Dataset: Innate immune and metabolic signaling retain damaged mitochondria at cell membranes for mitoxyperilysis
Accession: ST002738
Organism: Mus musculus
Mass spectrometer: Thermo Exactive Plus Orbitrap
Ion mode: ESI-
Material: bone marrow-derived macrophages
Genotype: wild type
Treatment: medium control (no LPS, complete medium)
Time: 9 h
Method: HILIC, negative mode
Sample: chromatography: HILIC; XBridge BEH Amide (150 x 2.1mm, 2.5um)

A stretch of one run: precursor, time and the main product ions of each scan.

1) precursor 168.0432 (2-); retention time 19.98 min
78.9588 (100), 168.0433 (5)

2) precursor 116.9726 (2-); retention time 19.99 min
52.1480 (2), 56.2072 (2), 59.0133 (100), 59.5954 (2), 61.5313 (2), 65.3622 (2), 71.0500 (4), 73.0292 (63), 91.6331 (4), 94.9585 (3), 116.9727 (6), 120.9994 (2), 131.5902 (3), 131.5967 (3)

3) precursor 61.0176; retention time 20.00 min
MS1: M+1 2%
61.0176 (100)

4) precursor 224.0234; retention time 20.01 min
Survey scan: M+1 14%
59.0133 (100), 60.0167 (47), 78.9588 (2), 80.9631 (2), 126.0561 (7), 141.0172 (12), 141.9945 (1), 142.0205 (22)

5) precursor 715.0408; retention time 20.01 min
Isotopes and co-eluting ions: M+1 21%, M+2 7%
59.0133 (13), 141.0171 (100), 223.0205 (5), 304.9404 (2), 386.9437 (3)

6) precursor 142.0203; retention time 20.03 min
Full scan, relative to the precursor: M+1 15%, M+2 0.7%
59.0133 (100), 60.0167 (100), 142.0205 (2)

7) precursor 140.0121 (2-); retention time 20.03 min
59.0133 (18), 78.9588 (100), 140.0120 (8)

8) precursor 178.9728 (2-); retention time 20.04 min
59.0133 (1), 78.9588 (23), 96.9696 (100)

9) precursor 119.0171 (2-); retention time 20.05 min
59.0133 (3), 60.9746 (3), 73.0291 (1), 76.9698 (38), 91.6330 (1), 94.9806 (12), 101.0065 (5), 117.0015 (3), 119.0171 (100), 137.0277 (1)

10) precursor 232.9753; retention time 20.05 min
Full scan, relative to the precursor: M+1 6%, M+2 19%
59.0133 (100), 141.0017 (1), 144.9959 (2), 146.1019 (1), 188.9858 (7), 203.1236 (1)

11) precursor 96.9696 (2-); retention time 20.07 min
78.9588 (100), 96.9697 (22)

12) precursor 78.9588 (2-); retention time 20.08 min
78.9588 (100)

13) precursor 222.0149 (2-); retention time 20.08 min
59.0133 (2), 78.9588 (100), 140.0120 (77)

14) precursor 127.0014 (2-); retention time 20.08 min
59.0133 (100), 83.0501 (6), 85.0294 (1), 91.6316 (4), 91.6345 (3), 99.0065 (1), 103.4174 (1)

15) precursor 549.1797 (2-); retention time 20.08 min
59.0133 (33), 71.0135 (46), 83.0137 (11), 85.0293 (59), 87.0087 (81), 89.0244 (11), 95.0138 (20), 99.0088 (19), 100.0405 (24), 101.0245 (19), 113.0246 (100), 142.0511 (12), 290.0883 (66), 306.1198 (11)

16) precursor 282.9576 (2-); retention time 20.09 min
59.0133 (38), 78.9588 (100), 118.9697 (3), 141.0171 (2), 200.9549 (71)

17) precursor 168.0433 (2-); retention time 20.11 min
78.9588 (100), 168.0432 (5)

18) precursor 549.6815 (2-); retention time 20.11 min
85.0293 (41), 87.0086 (49), 95.0139 (17), 99.0088 (18), 100.0405 (19), 101.0244 (18), 113.0245 (100), 290.0884 (73), 291.0918 (14), 470.1519 (12), 572.1842 (10), 655.2225 (39), 656.2255 (25), 715.2457 (15)

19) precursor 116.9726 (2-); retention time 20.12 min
59.0133 (100), 71.0499 (5), 73.0292 (93), 75.3171 (3), 76.2309 (3), 87.0451 (5), 91.5103 (3), 91.6327 (25), 96.5051 (3), 99.0088 (5), 99.9256 (4), 110.4649 (3), 116.9729 (7), 125.3517 (3)

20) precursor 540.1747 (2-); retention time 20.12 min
85.0294 (44), 87.0086 (52), 89.0243 (7), 95.0139 (19), 99.0088 (17), 100.0405 (7), 101.0245 (12), 113.0246 (100), 126.0562 (9), 142.0512 (9), 290.0884 (68), 306.1198 (9), 655.2223 (36), 715.2445 (12)

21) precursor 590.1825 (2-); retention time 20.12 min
85.0293 (34), 87.0086 (46), 100.0405 (19), 113.0245 (100), 169.0121 (17), 210.0387 (73), 221.0670 (15), 290.0884 (56), 312.0703 (34), 330.0810 (26), 372.0918 (86), 534.1435 (52), 655.2229 (40), 737.2266 (22)

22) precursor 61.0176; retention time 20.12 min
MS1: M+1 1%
61.0176 (100)

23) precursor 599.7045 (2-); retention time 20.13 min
85.0293 (31), 87.0086 (35), 91.6316 (11), 95.0138 (11), 99.0089 (15), 100.0404 (24), 101.0245 (11), 113.0245 (100), 290.0884 (73), 470.1525 (10), 572.1844 (8), 655.2220 (60), 715.2438 (22), 835.2852 (15)

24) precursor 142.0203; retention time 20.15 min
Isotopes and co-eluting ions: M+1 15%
59.0133 (100), 60.0167 (100), 80.9630 (1), 142.0204 (1)

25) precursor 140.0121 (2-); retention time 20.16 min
59.0133 (19), 78.9588 (100), 140.0120 (8)

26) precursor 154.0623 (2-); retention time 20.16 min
67.0297 (3), 72.0088 (5), 78.9588 (12), 80.0378 (3), 81.0456 (5), 93.0458 (31), 108.0569 (4), 109.0408 (2), 110.0725 (12), 112.0404 (3), 118.0412 (2), 136.0518 (9), 137.0358 (28), 154.0624 (100)

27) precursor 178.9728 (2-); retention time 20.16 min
78.9588 (23), 96.9697 (100)

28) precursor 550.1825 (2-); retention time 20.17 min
85.0293 (41), 87.0086 (49), 95.0139 (14), 99.0088 (18), 100.0405 (14), 101.0244 (16), 113.0245 (100), 114.0278 (15), 141.0170 (11), 290.0884 (62), 291.0919 (29), 655.2218 (25), 656.2253 (33), 716.2499 (12)

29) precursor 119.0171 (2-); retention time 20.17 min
59.0133 (3), 60.9746 (3), 73.0291 (1), 76.9698 (36), 94.9806 (12), 101.0064 (4), 117.0015 (2), 119.0171 (100), 137.0277 (2)

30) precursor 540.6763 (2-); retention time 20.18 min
83.0136 (10), 85.0293 (49), 87.0086 (58), 95.0138 (18), 99.0088 (18), 101.0245 (14), 113.0245 (100), 142.0510 (10), 170.0460 (8), 290.0883 (63), 291.0916 (10), 655.2222 (23), 656.2266 (16), 715.2435 (8)

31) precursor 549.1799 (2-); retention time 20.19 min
85.0293 (43), 87.0086 (55), 95.0139 (17), 99.0088 (19), 100.0405 (16), 101.0245 (18), 113.0246 (100), 142.0512 (9), 221.0668 (8), 290.0883 (76), 470.1521 (14), 572.1834 (12), 655.2225 (60), 715.2447 (18)

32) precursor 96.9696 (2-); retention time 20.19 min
78.9588 (100), 96.9696 (23)

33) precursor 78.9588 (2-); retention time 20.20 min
78.9588 (100)

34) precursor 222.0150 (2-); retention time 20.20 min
59.0133 (3), 78.9588 (100), 140.0120 (79), 154.0625 (2), 179.9838 (2)

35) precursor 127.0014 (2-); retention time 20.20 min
59.0133 (100), 72.9789 (1), 74.6308 (1), 83.0501 (10), 85.0294 (1), 91.6338 (7), 91.8554 (1), 101.2183 (1), 111.8173 (1), 114.7281 (1), 116.2583 (1), 123.5121 (1)

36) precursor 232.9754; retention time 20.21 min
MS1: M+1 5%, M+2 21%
59.0133 (100), 146.1015 (1), 188.9856 (5)

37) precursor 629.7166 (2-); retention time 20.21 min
87.0086 (28), 95.0138 (13), 99.0088 (13), 100.0405 (21), 113.0246 (100), 290.0884 (65), 357.1182 (12), 470.1513 (12), 572.1852 (15), 655.2223 (91), 656.2261 (15), 715.2451 (31), 817.2784 (22), 835.2874 (26)

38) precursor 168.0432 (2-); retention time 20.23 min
78.9588 (100), 168.0433 (5)

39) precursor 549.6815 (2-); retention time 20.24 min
85.0294 (39), 87.0086 (54), 95.0138 (15), 99.0089 (14), 100.0405 (18), 101.0245 (19), 113.0245 (100), 290.0884 (76), 291.0921 (13), 470.1522 (13), 655.2227 (40), 656.2254 (19), 715.2451 (15), 716.2487 (9)

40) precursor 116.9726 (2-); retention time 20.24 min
51.2596 (2), 56.5607 (2), 59.0133 (56), 59.9981 (2), 65.3371 (2), 71.0498 (5), 71.4747 (2), 73.0292 (100), 92.8179 (2), 99.0088 (6), 99.9261 (3), 106.8361 (2), 116.9725 (4), 119.8819 (2)

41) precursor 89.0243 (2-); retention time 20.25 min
53.5482 (1), 55.5731 (1), 59.0133 (4), 69.3717 (1), 70.3269 (1), 71.0135 (2), 74.0142 (1), 81.8928 (1), 87.0085 (2), 89.0243 (100), 96.2772 (1), 103.2431 (1), 103.8556 (1)

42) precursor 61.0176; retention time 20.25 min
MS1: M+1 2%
61.0176 (100)

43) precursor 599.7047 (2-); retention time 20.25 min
85.0294 (26), 87.0086 (32), 95.0138 (17), 99.0088 (14), 100.0405 (18), 101.0245 (17), 113.0245 (100), 290.0883 (60), 357.1177 (12), 655.2236 (66), 656.2244 (11), 715.2441 (30), 817.2790 (15), 835.2837 (16)

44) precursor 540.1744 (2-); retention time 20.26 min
85.0294 (45), 87.0086 (53), 95.0138 (19), 99.0089 (17), 101.0244 (15), 109.0296 (5), 113.0246 (100), 142.0511 (12), 290.0885 (72), 306.1199 (10), 384.1999 (13), 450.2083 (9), 655.2229 (41), 715.2443 (10)

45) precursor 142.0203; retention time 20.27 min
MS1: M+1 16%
59.0133 (100), 60.0167 (97), 78.9588 (1), 80.9631 (2), 142.0205 (2)

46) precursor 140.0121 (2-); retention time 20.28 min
59.0133 (7), 78.9588 (100), 140.0120 (8)

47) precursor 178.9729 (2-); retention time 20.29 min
78.9588 (22), 96.9696 (100)

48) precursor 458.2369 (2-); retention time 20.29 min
74.0244 (31), 113.0357 (15), 131.0463 (17), 172.1207 (16), 184.1093 (56), 210.1250 (17), 228.0992 (13), 252.1468 (10), 309.1682 (38), 327.1794 (11), 340.2110 (11), 342.1785 (19), 367.1741 (42), 384.2005 (100)

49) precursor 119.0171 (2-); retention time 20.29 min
59.0133 (1), 60.9746 (2), 73.0292 (1), 76.9698 (37), 94.9806 (10), 101.0065 (5), 117.0015 (2), 119.0171 (100), 137.0276 (2)

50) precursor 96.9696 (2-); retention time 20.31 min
78.9588 (100), 96.9696 (22)

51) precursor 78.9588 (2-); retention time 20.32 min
78.9588 (100)

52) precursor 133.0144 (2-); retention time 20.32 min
71.0135 (42), 72.9928 (8), 87.0087 (1), 89.0243 (8), 115.0038 (100), 133.0144 (46)

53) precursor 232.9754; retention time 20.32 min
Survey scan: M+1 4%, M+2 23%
59.0133 (100), 144.9958 (1), 188.9859 (7), 214.9143 (3), 232.9755 (1)

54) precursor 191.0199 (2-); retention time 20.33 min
57.0340 (5), 85.0293 (30), 87.0086 (45), 111.0089 (100), 129.0195 (7), 131.0463 (2), 154.9987 (1), 173.0092 (2), 191.0199 (10)

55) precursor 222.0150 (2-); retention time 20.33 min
78.9588 (100), 140.0120 (75), 179.9831 (1)

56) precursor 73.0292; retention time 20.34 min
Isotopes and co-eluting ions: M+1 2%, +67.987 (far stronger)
66.9662 (1), 73.0292 (100)

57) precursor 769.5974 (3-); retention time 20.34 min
168.0669 (8), 170.0463 (8), 290.0883 (100), 291.0917 (4), 306.1204 (5), 383.1202 (8), 424.1467 (9), 493.1671 (9), 655.2222 (11), 715.2454 (8), 1507.5138 (3), 1566.5416 (14), 1567.5283 (9), 1626.5406 (5)

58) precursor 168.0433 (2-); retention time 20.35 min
78.9588 (100), 168.0433 (5)

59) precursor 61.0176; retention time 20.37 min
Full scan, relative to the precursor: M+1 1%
60.9926 (1), 61.0176 (100)

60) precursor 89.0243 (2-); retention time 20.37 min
59.0133 (5), 60.9925 (2), 64.6612 (1), 66.3066 (1), 71.0135 (2), 82.5949 (1), 83.5092 (1), 87.0084 (1), 89.0243 (100), 92.7374 (1), 95.0972 (1), 96.5507 (1), 98.1302 (1), 98.9140 (1)

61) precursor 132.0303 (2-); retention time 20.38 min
71.0135 (13), 88.0403 (100), 114.0198 (7), 115.0038 (31), 132.0304 (54)

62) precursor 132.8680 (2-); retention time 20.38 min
71.0135 (43), 72.9928 (10), 89.0243 (8), 115.0038 (100), 132.8680 (21)

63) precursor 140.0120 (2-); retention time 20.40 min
59.0133 (2), 78.9588 (100), 140.0120 (8)

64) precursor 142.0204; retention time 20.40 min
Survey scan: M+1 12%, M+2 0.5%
59.0133 (100), 60.0167 (100), 78.9588 (2), 80.9631 (7), 142.0205 (1)

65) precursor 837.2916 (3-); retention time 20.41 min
179.0563 (7), 202.0724 (6), 262.0934 (5), 290.0883 (100), 291.0917 (13), 306.1196 (8), 424.1475 (9), 655.2232 (13), 715.2459 (6), 1029.8567 (7), 1709.5903 (7), 1710.6071 (8), 1769.6130 (17), 1770.6132 (14)

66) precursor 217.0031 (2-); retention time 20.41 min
59.0133 (100), 78.9587 (2), 88.0403 (5), 89.0436 (2), 96.9696 (5), 174.9927 (44), 217.0031 (9)

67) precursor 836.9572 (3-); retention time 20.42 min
262.0933 (7), 290.0883 (100), 291.0918 (6), 306.1198 (7), 424.1474 (10), 493.1681 (3), 655.2208 (10), 715.2447 (6), 1029.8549 (8), 1030.3544 (3), 1709.5883 (8), 1769.6104 (25), 1770.6105 (7), 1830.6211 (3)

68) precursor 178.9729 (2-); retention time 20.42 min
78.9588 (24), 96.9696 (100), 135.0453 (1)

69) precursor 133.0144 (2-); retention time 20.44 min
71.0135 (42), 72.9928 (9), 89.0243 (7), 115.0038 (100), 133.0144 (44)

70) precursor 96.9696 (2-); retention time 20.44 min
78.9588 (100), 96.9696 (23)

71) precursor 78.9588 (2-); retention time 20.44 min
78.9588 (100)

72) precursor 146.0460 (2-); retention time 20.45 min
102.0561 (100), 128.0354 (58), 146.0460 (48)

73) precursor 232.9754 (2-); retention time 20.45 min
59.0133 (100), 188.9857 (6), 214.9144 (2), 238.9961 (2)

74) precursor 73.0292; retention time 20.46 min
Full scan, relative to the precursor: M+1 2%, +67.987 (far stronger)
53.9331 (1), 73.0292 (100)

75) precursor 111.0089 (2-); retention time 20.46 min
61.6415 (1), 63.8395 (1), 66.5960 (1), 67.0185 (50), 78.9588 (2), 85.0293 (2), 85.5766 (1), 87.7381 (1), 91.5039 (1), 101.7678 (1), 111.0089 (100), 113.5139 (1), 116.2536 (1), 124.9170 (1)

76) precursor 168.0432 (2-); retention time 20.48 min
78.9588 (100), 168.0433 (5)

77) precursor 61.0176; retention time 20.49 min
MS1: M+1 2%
60.9926 (1), 61.0176 (100)

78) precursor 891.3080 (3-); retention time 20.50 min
290.0884 (100), 291.0918 (10), 408.1517 (5), 424.1465 (22), 655.2224 (14), 715.2450 (7), 748.2563 (5), 1200.4194 (8), 1931.6500 (14), 1932.6555 (11), 1933.6554 (5), 1973.6593 (4), 1991.6785 (6), 1992.6731 (7)

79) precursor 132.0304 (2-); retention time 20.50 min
71.0135 (15), 72.0088 (2), 88.0403 (100), 114.0198 (6), 115.0038 (32), 132.0304 (57)

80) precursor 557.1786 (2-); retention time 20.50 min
85.0294 (41), 87.0086 (42), 95.0138 (14), 99.0088 (13), 100.0403 (17), 101.0245 (19), 113.0245 (100), 116.0353 (10), 158.0458 (17), 221.0669 (12), 306.0833 (61), 588.1802 (14), 671.2171 (37), 731.2407 (23)

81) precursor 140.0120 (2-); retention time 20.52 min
59.0133 (1), 78.9588 (100), 140.0120 (9)

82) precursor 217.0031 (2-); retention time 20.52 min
59.0133 (100), 96.9696 (2), 132.9821 (1), 174.9927 (43), 217.0032 (10)

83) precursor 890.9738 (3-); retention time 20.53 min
202.0725 (4), 262.0936 (5), 290.0884 (100), 291.0918 (5), 364.1253 (4), 424.1466 (23), 655.2227 (15), 715.2456 (8), 1200.4171 (8), 1769.6102 (4), 1931.6521 (17), 1932.6548 (10), 1991.6670 (9), 1992.6610 (6)

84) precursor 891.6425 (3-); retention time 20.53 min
262.0933 (6), 290.0884 (100), 291.0919 (16), 424.1466 (24), 425.1500 (5), 655.2226 (13), 656.2272 (6), 715.2429 (6), 1200.4170 (5), 1931.6638 (6), 1932.6552 (13), 1933.6527 (7), 1992.6670 (9), 1993.6747 (5)

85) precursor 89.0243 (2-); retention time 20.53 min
52.1680 (1), 56.4057 (1), 59.0133 (3), 60.9925 (3), 61.8849 (1), 71.0135 (2), 76.7789 (1), 89.0243 (100), 91.6323 (1), 99.8379 (1), 100.6561 (1), 103.8069 (1)

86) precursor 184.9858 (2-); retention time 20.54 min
57.9752 (4), 78.9588 (74), 91.6329 (5), 96.9696 (100), 140.0542 (4), 141.0922 (4), 166.9756 (2), 166.9837 (4), 184.9859 (9)

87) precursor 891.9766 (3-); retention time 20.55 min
262.0932 (4), 290.0884 (100), 291.0920 (19), 292.0931 (5), 424.1467 (23), 425.1496 (6), 655.2230 (11), 656.2262 (8), 715.2451 (6), 1201.4191 (4), 1932.6538 (9), 1933.6497 (10), 1934.6588 (5), 1993.6641 (7)

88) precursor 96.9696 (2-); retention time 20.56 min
78.9588 (100), 96.9696 (22)

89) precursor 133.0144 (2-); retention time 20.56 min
71.0135 (40), 72.9928 (10), 89.0243 (8), 115.0038 (100), 133.0144 (48)

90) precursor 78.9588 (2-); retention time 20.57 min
78.9588 (100)

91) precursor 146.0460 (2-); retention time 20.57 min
102.0561 (100), 128.0355 (57), 146.0461 (52)
